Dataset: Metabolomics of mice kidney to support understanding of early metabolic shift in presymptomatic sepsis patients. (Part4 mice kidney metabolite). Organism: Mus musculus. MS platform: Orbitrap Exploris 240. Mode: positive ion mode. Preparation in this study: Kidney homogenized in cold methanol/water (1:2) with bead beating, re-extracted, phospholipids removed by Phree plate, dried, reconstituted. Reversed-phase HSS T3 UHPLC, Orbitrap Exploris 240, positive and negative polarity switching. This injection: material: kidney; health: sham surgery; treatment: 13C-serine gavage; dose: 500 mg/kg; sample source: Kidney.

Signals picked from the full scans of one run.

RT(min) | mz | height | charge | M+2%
6.77 | 635.370 | 2.1e5 | - | -
6.77 | 293.123 | 2.0e5 | - | -
6.77 | 658.009 | 1.7e5 | - | -
6.77 | 873.477 | 1.5e5 | - | -
6.77 | 588.995 | 1.2e5 | - | -
6.77 | 578.852 | 1.1e5 | - | -
6.78 | 733.128 | 1.0e6 | 2 | -
6.78 | 677.379 | 7.6e5 | 2 | -
6.78 | 362.208 | 7.2e5 | - | -
6.78 | 732.877 | 7.0e5 | 2 | -
6.78 | 275.113 | 6.8e5 | 1 | -
6.78 | 303.132 | 5.0e5 | - | -
6.78 | 315.105 | 4.7e5 | 1 | -
6.78 | 233.102 | 3.5e5 | - | -
6.78 | 675.855 | 3.4e5 | 2 | -
6.78 | 758.375 | 2.4e5 | 2 | -
6.78 | 604.845 | 1.3e5 | - | -
6.78 | 173.080 | 9.1e4 | - | -
6.79 | 346.324 | 4.1e5 | 3 | -
6.79 | 518.983 | 1.6e5 | - | -
6.79 | 421.245 | 1.5e5 | - | -
6.79 | 443.227 | 1.2e5 | - | -
6.80 | 401.276 | 6.3e5 | - | -
6.80 | 193.143 | 4.8e5 | 1 | -
6.80 | 607.346 | 3.9e5 | - | -
6.80 | 542.786 | 2.5e5 | - | -
6.80 | 572.814 | 2.4e5 | 2 | -
6.80 | 423.258 | 2.4e5 | - | -
6.80 | 764.412 | 2.3e5 | 2 | -
6.80 | 394.234 | 2.3e5 | - | -
6.80 | 698.864 | 1.7e5 | - | -
6.81 | 330.239 | 9.3e5 | - | -
6.81 | 387.297 | 3.8e5 | - | -
6.81 | 299.140 | 3.8e5 | - | -
6.81 | 188.093 | 2.0e5 | - | -
6.81 | 352.221 | 2.0e5 | - | -
6.81 | 88.021 | 1.9e5 | - | -
6.81 | 311.207 | 1.4e5 | - | -
6.81 | 328.233 | 1.4e5 | - | -
6.81 | 164.074 | 1.1e5 | - | -
6.82 | 839.474 | 2.5e5 | 2 | -
6.82 | 143.070 | 2.3e5 | - | -
6.82 | 682.039 | 1.9e5 | - | -
6.82 | 127.075 | 1.3e5 | - | -
6.82 | 131.052 | 1.0e5 | - | -
6.83 | 608.386 | 1.1e6 | 1 | -
6.83 | 556.802 | 5.0e5 | 2 | -
6.83 | 696.596 | 3.1e5 | - | -
6.83 | 304.696 | 2.7e5 | - | -
6.83 | 271.108 | 2.4e5 | - | -
6.83 | 504.303 | 1.9e5 | - | -
6.83 | 296.183 | 1.7e5 | - | -
6.83 | 93.070 | 9.2e4 | - | -
6.84 | 188.128 | 7.7e5 | - | -
6.84 | 905.511 | 5.8e5 | 2 | -
6.84 | 611.336 | 3.6e5 | 3 | -
6.84 | 153.091 | 3.3e5 | - | -
6.84 | 734.047 | 3.1e5 | - | -
6.84 | 152.107 | 2.5e5 | - | -
6.84 | 621.982 | 2.5e5 | 3 | -
6.84 | 648.365 | 2.5e5 | - | -
6.84 | 316.223 | 2.2e5 | - | -
6.84 | 125.096 | 2.1e5 | - | -
6.84 | 202.144 | 2.0e5 | - | -
6.84 | 453.509 | 1.9e5 | - | -
6.84 | 142.123 | 1.8e5 | - | -
6.84 | 135.080 | 1.7e5 | - | -
6.84 | 884.476 | 1.1e5 | - | -
6.84 | 136.022 | 1.1e5 | - | -
6.84 | 439.253 | 9.6e4 | - | -
6.86 | 290.150 | 4.6e5 | - | -
6.86 | 301.152 | 4.1e5 | - | -
6.86 | 232.154 | 3.3e5 | - | -
6.86 | 795.065 | 3.1e5 | - | -
6.86 | 387.261 | 2.4e5 | - | -
6.86 | 668.113 | 2.4e5 | - | -
6.86 | 792.750 | 2.3e5 | 3 | -
6.86 | 211.133 | 2.1e5 | - | -
6.86 | 795.192 | 2.1e5 | - | -
6.86 | 214.144 | 1.9e5 | - | -
6.86 | 302.207 | 1.6e5 | - | -
6.87 | 226.141 | 1.1e6 | 1 | -
6.87 | 472.313 | 1.1e6 | - | -
6.87 | 155.107 | 1.0e6 | 1 | -
6.87 | 194.115 | 9.1e5 | - | -
6.87 | 173.117 | 5.7e5 | - | -
6.87 | 684.387 | 5.3e5 | 2 | -
6.87 | 350.207 | 3.2e5 | - | -
6.87 | 372.189 | 3.1e5 | - | -
6.87 | 668.364 | 3.1e5 | - | -
6.87 | 580.278 | 2.8e5 | - | -
6.87 | 588.332 | 1.8e5 | - | -
6.87 | 364.225 | 1.7e5 | - | -
6.87 | 794.815 | 1.4e5 | - | -
6.87 | 154.123 | 1.3e5 | - | -
6.87 | 908.499 | 9.9e4 | - | -
6.87 | 893.470 | 9.3e4 | - | -
6.88 | 652.412 | 7.0e5 | 1 | -
6.88 | 132.102 | 6.0e5 | - | -
6.88 | 86.096 | 5.6e5 | - | -
6.88 | 109.101 | 3.9e5 | - | -
6.88 | 326.709 | 3.4e5 | - | -
6.88 | 335.223 | 2.1e5 | - | -
6.88 | 879.112 | 1.8e5 | - | -
6.88 | 773.405 | 1.7e5 | - | -
6.88 | 892.716 | 1.7e5 | - | -
6.88 | 416.311 | 1.4e5 | - | -
6.88 | 187.133 | 1.3e5 | - | -
6.88 | 287.148 | 1.1e5 | - | -
6.89 | 695.370 | 8.4e5 | 3 | -
6.89 | 781.212 | 5.0e5 | 3 | -
6.89 | 703.192 | 4.7e5 | - | -
6.89 | 781.323 | 4.4e5 | - | -
6.89 | 703.292 | 4.3e5 | - | -
6.89 | 703.394 | 3.6e5 | - | -
6.89 | 781.102 | 3.4e5 | 3 | -
6.89 | 878.738 | 3.2e5 | - | -
6.89 | 878.991 | 2.6e5 | - | -
6.89 | 878.863 | 2.2e5 | - | -
6.89 | 372.259 | 1.5e5 | - | -
6.89 | 163.039 | 1.5e5 | - | -
6.89 | 650.359 | 1.4e5 | - | -
6.89 | 83.060 | 9.8e4 | - | -
6.90 | 389.219 | 1.1e6 | - | -
6.90 | 411.201 | 1.1e6 | 1 | -
6.90 | 708.716 | 6.1e5 | - | -
6.90 | 563.317 | 5.5e5 | - | -
6.90 | 241.068 | 4.0e5 | - | -
6.90 | 95.085 | 3.7e5 | - | -
6.90 | 709.384 | 3.6e5 | - | -
6.90 | 140.107 | 3.6e5 | - | -
6.90 | 703.092 | 3.2e5 | 2 | -
6.90 | 762.942 | 3.1e5 | - | -
6.90 | 761.088 | 2.0e5 | 3 | -
6.90 | 216.123 | 1.8e5 | - | -
6.90 | 359.229 | 1.7e5 | - | -
6.90 | 112.112 | 1.5e5 | - | -
6.90 | 113.096 | 1.2e5 | - | -
6.90 | 762.090 | 9.2e4 | - | -
6.91 | 756.399 | 7.0e5 | 2 | -
6.91 | 309.181 | 6.4e5 | - | -
6.91 | 581.325 | 6.0e5 | 2 | -
6.91 | 836.425 | 4.6e5 | 3 | -
6.91 | 357.236 | 4.2e5 | - | -
6.91 | 348.723 | 3.9e5 | - | -
6.91 | 819.834 | 3.8e5 | - | -
6.91 | 644.371 | 3.8e5 | 3 | -
6.91 | 415.304 | 2.7e5 | - | -
6.91 | 819.957 | 2.5e5 | - | -
6.91 | 331.163 | 2.4e5 | - | -
6.91 | 489.330 | 2.1e5 | - | -
6.91 | 246.183 | 1.3e5 | - | -
6.91 | 185.165 | 1.1e5 | - | -
6.91 | 199.096 | 1.1e5 | - | -
6.92 | 489.365 | 9.9e5 | - | -
6.92 | 173.081 | 7.5e5 | - | -
6.92 | 313.155 | 5.8e5 | - | -
6.92 | 696.438 | 5.6e5 | - | -
6.92 | 283.142 | 5.0e5 | - | -
6.92 | 234.134 | 4.4e5 | - | -
6.92 | 72.081 | 3.2e5 | - | -
6.92 | 239.089 | 2.4e5 | - | -
6.92 | 213.160 | 2.3e5 | - | -
6.92 | 624.350 | 1.9e5 | - | -
6.92 | 155.070 | 1.7e5 | - | -
6.92 | 373.245 | 1.3e5 | - | -
6.92 | 936.812 | 1.3e5 | - | -
6.92 | 702.695 | 1.1e5 | - | -
6.92 | 111.044 | 1.1e5 | - | -
6.93 | 318.181 | 7.1e5 | - | -
6.93 | 619.577 | 5.8e5 | - | -
6.93 | 619.327 | 5.7e5 | 2 | -
6.93 | 842.830 | 3.6e5 | - | -
6.93 | 825.428 | 3.5e5 | - | -
6.93 | 831.794 | 2.9e5 | - | -
6.93 | 837.674 | 2.4e5 | - | -
6.93 | 856.639 | 2.3e5 | - | -
6.93 | 857.037 | 2.0e5 | - | -
6.93 | 825.222 | 1.6e5 | - | -
6.93 | 878.485 | 9.8e4 | - | -
6.94 | 276.181 | 1.1e6 | - | -
6.94 | 733.085 | 7.4e5 | 3 | -
6.94 | 498.804 | 5.2e5 | 2 | -
6.94 | 764.398 | 4.3e5 | - | -
6.94 | 225.110 | 3.9e5 | - | -
6.94 | 842.631 | 3.6e5 | - | -
6.94 | 842.427 | 3.1e5 | - | -
6.94 | 408.251 | 1.6e5 | - | -
6.94 | 734.421 | 1.4e5 | - | -
6.94 | 237.170 | 1.2e5 | - | -
6.94 | 834.466 | 1.0e5 | - | -
6.96 | 379.249 | 6.8e5 | - | -
6.96 | 227.175 | 4.4e5 | - | -
6.96 | 294.179 | 4.4e5 | - | -
6.96 | 370.736 | 3.2e5 | - | -
6.96 | 673.849 | 3.0e5 | 2 | -
6.96 | 272.197 | 2.8e5 | - | -
6.96 | 740.463 | 2.8e5 | - | -
6.96 | 834.094 | 2.4e5 | - | -
6.96 | 777.932 | 1.6e5 | - | -
6.96 | 201.112 | 1.2e5 | - | -
6.97 | 558.323 | 4.6e5 | 3 | -
6.97 | 933.231 | 4.1e5 | - | -
6.97 | 453.344 | 3.9e5 | - | -
6.97 | 115.075 | 3.1e5 | - | -
6.97 | 180.102 | 2.4e5 | - | -
6.97 | 933.701 | 2.1e5 | - | -
6.97 | 578.375 | 2.1e5 | - | -
6.97 | 881.491 | 1.7e5 | - | -
6.98 | 933.347 | 5.8e5 | - | -
6.98 | 933.524 | 5.8e5 | - | -
6.98 | 301.152 | 5.2e5 | - | -
6.98 | 933.465 | 5.1e5 | 1 | -
6.98 | 933.289 | 5.0e5 | - | -
6.98 | 933.406 | 4.6e5 | - | -
6.98 | 247.111 | 3.8e5 | - | -
6.98 | 719.426 | 3.3e5 | 2 | -
6.98 | 933.173 | 2.5e5 | - | -
6.98 | 881.553 | 1.8e5 | - | -
6.98 | 833.842 | 1.8e5 | - | -
6.98 | 281.196 | 1.4e5 | - | -
6.98 | 151.075 | 1.3e5 | - | -
6.98 | 130.963 | 1.0e5 | - | -
6.99 | 435.240 | 9.2e5 | 2 | -
6.99 | 401.262 | 8.4e5 | 2 | -
6.99 | 572.998 | 6.5e5 | 3 | -
6.99 | 933.642 | 3.4e5 | 1 | -
6.99 | 886.252 | 2.3e5 | - | -
6.99 | 596.678 | 2.3e5 | 3 | -
6.99 | 738.711 | 2.1e5 | - | -
6.99 | 934.700 | 2.0e5 | - | -
6.99 | 886.052 | 1.9e5 | - | -
6.99 | 886.651 | 1.5e5 | - | -
6.99 | 739.045 | 1.4e5 | - | -
6.99 | 578.039 | 1.2e5 | - | -
6.99 | 186.149 | 9.1e4 | - | -
7.00 | 344.255 | 1.2e6 | - | -
7.00 | 618.888 | 1.1e6 | 2 | -
7.00 | 174.112 | 7.5e5 | - | -
7.00 | 76.039 | 6.2e5 | - | -
7.00 | 826.936 | 4.9e5 | - | -
7.00 | 763.480 | 4.6e5 | - | -
7.00 | 763.327 | 4.4e5 | - | -
7.00 | 366.237 | 3.8e5 | - | -
7.00 | 196.094 | 3.7e5 | - | -
7.00 | 826.768 | 3.6e5 | - | -
7.00 | 826.854 | 3.5e5 | 3 | -
7.00 | 763.250 | 3.0e5 | - | -
7.00 | 826.687 | 2.9e5 | 3 | -
7.00 | 763.555 | 2.8e5 | - | -
7.00 | 827.103 | 2.6e5 | - | -
7.00 | 901.837 | 2.4e5 | - | -
7.00 | 901.929 | 2.2e5 | - | -
7.00 | 342.189 | 2.1e5 | - | -
7.00 | 763.092 | 1.9e5 | - | -
7.00 | 763.634 | 1.8e5 | - | -
7.00 | 99.080 | 1.5e5 | - | -
7.00 | 780.029 | 1.1e5 | - | -
7.01 | 423.275 | 9.2e5 | 2 | -
7.01 | 113.060 | 8.8e5 | - | -
7.01 | 318.181 | 6.3e5 | - | -
7.01 | 763.402 | 5.1e5 | - | -
7.01 | 299.110 | 4.4e5 | - | -
7.01 | 219.123 | 3.9e5 | - | -
7.01 | 277.128 | 3.7e5 | - | -
7.01 | 195.099 | 3.1e5 | - | -
7.01 | 708.804 | 2.6e5 | - | -
7.01 | 618.349 | 2.2e5 | - | -
7.01 | 241.105 | 1.9e5 | - | -
7.01 | 157.086 | 1.3e5 | - | -
7.01 | 140.107 | 1.2e5 | - | -
7.01 | 535.345 | 1.1e5 | - | -
7.02 | 570.847 | 8.7e5 | 2 | -
7.02 | 413.183 | 4.8e5 | - | -
7.02 | 227.212 | 4.1e5 | - | -
7.02 | 585.373 | 4.1e5 | - | -
7.02 | 294.215 | 2.8e5 | - | -
7.02 | 783.685 | 2.8e5 | 2 | -
7.02 | 627.150 | 2.5e5 | - | -
7.02 | 783.436 | 2.1e5 | 2 | -
7.02 | 772.383 | 1.7e5 | 2 | -
7.02 | 627.551 | 1.7e5 | - | -
7.02 | 626.949 | 1.6e5 | - | -
7.02 | 317.125 | 1.4e5 | - | -
7.02 | 175.096 | 1.3e5 | - | -
7.02 | 627.751 | 1.1e5 | - | -
7.03 | 778.766 | 6.5e5 | 3 | -
7.03 | 625.896 | 3.8e5 | 2 | -
7.03 | 364.223 | 3.7e5 | - | -
7.03 | 212.176 | 2.9e5 | - | -
7.03 | 386.205 | 2.8e5 | - | -
7.03 | 116.107 | 2.3e5 | - | -
7.03 | 736.865 | 1.9e5 | 2 | -
7.03 | 627.350 | 1.9e5 | - | -
7.03 | 316.223 | 1.7e5 | - | -
7.03 | 231.159 | 1.0e5 | - | -
7.04 | 445.288 | 8.3e5 | 2 | -
7.04 | 111.117 | 8.0e5 | - | -
7.04 | 665.694 | 7.0e5 | 3 | -
7.04 | 299.140 | 6.3e5 | - | -
7.04 | 69.070 | 5.6e5 | - | -
7.04 | 787.189 | 3.8e5 | 2 | -
7.04 | 629.953 | 3.2e5 | - | -
7.04 | 662.823 | 3.0e5 | - | -
7.04 | 630.153 | 2.7e5 | - | -
7.04 | 786.937 | 2.6e5 | 2 | -
7.04 | 630.354 | 2.4e5 | - | -
7.04 | 629.752 | 1.9e5 | - | -
7.04 | 479.229 | 1.5e5 | - | -
7.04 | 762.412 | 1.4e5 | - | -
7.04 | 249.170 | 9.3e4 | - | -
7.06 | 203.121 | 1.0e6 | - | -
7.06 | 364.234 | 4.8e5 | - | -
7.06 | 967.267 | 3.5e5 | 2 | -
7.06 | 774.215 | 2.9e5 | - | -
7.06 | 774.015 | 2.7e5 | - | -
7.06 | 774.415 | 2.4e5 | - | -
7.06 | 967.015 | 2.4e5 | 2 | -
7.06 | 213.110 | 2.4e5 | - | -
7.06 | 141.091 | 2.3e5 | - | -
7.06 | 158.118 | 1.8e5 | - | -
7.06 | 378.239 | 1.2e5 | - | -
7.06 | 271.115 | 1.1e5 | - | -
7.06 | 221.138 | 9.2e4 | - | -
7.07 | 467.302 | 9.0e5 | 2 | -
7.07 | 453.344 | 3.9e5 | - | -
7.07 | 368.216 | 3.0e5 | - | -
7.07 | 346.234 | 2.7e5 | - | -
7.08 | 325.222 | 5.5e5 | - | -
7.08 | 376.224 | 3.7e5 | - | -
7.08 | 721.233 | 3.7e5 | - | -
7.08 | 819.656 | 3.4e5 | - | -
7.08 | 721.067 | 3.3e5 | 2 | -
7.08 | 683.215 | 2.7e5 | - | -
7.08 | 819.858 | 2.7e5 | - | -
7.08 | 819.455 | 2.5e5 | - | -
7.08 | 865.478 | 2.3e5 | - | -
7.08 | 721.033 | 2.0e5 | 3 | -
7.08 | 683.048 | 1.8e5 | 3 | -
7.08 | 865.681 | 1.7e5 | - | -
7.08 | 347.204 | 1.1e5 | - | -
7.09 | 489.315 | 1.1e6 | 2 | -
7.09 | 769.151 | 7.9e5 | - | -
7.09 | 769.335 | 7.2e5 | - | -
7.09 | 769.516 | 3.7e5 | - | -
7.09 | 705.223 | 3.3e5 | - | -
7.09 | 939.738 | 3.0e5 | 3 | -
7.09 | 939.852 | 2.8e5 | - | -
7.09 | 771.062 | 2.3e5 | - | -
7.09 | 683.894 | 2.2e5 | - | -
7.09 | 819.254 | 1.4e5 | - | -
7.10 | 846.067 | 9.8e5 | - | -
7.10 | 827.433 | 9.2e5 | 2 | -
7.10 | 845.966 | 8.8e5 | - | -
7.10 | 846.167 | 7.6e5 | - | -
7.10 | 769.243 | 7.3e5 | - | -
7.10 | 86.096 | 5.9e5 | - | -
7.10 | 769.426 | 5.8e5 | - | -
7.10 | 769.062 | 5.6e5 | - | -
7.10 | 845.866 | 5.4e5 | 2 | -
7.10 | 845.766 | 5.0e5 | 2 | -
7.10 | 768.970 | 4.5e5 | - | -
7.10 | 146.060 | 4.5e5 | - | -
7.10 | 812.940 | 2.9e5 | 2 | -
7.10 | 705.057 | 2.6e5 | 3 | -
7.10 | 769.609 | 2.5e5 | - | -
7.10 | 705.307 | 2.3e5 | - | -
7.10 | 939.627 | 2.2e5 | 3 | -
7.10 | 771.149 | 1.9e5 | - | -
7.10 | 705.141 | 1.9e5 | - | -
7.10 | 449.276 | 1.8e5 | - | -
7.10 | 845.666 | 1.7e5 | - | -
7.11 | 511.328 | 9.6e5 | 2 | -
7.11 | 88.021 | 7.8e5 | - | -
7.11 | 245.138 | 3.8e5 | - | -
7.11 | 824.962 | 3.7e5 | - | -
7.11 | 285.131 | 3.3e5 | - | -
7.11 | 825.212 | 3.0e5 | - | -
7.11 | 647.684 | 2.8e5 | - | -
7.11 | 531.837 | 2.3e5 | - | -
7.11 | 186.112 | 2.2e5 | - | -
7.11 | 769.791 | 1.4e5 | - | -
7.12 | 777.019 | 8.0e5 | - | -
7.12 | 777.220 | 7.9e5 | - | -
7.12 | 971.022 | 7.5e5 | - | -
7.12 | 776.818 | 7.4e5 | - | -
7.12 | 970.770 | 6.3e5 | 2 | -
7.12 | 776.620 | 4.2e5 | 1 | -
7.12 | 228.232 | 4.1e5 | - | -
7.12 | 777.419 | 4.0e5 | - | -
7.12 | 970.522 | 3.5e5 | - | -
7.12 | 306.155 | 2.5e5 | - | -
7.12 | 769.698 | 1.6e5 | - | -
7.12 | 386.275 | 1.2e5 | - | -
7.13 | 517.396 | 1.0e6 | - | -
7.13 | 507.318 | 9.3e5 | - | -
7.13 | 146.118 | 8.8e5 | - | -
7.13 | 533.341 | 8.1e5 | 2 | -
7.13 | 845.917 | 6.9e5 | 2 | -
7.13 | 564.281 | 6.5e5 | 3 | -
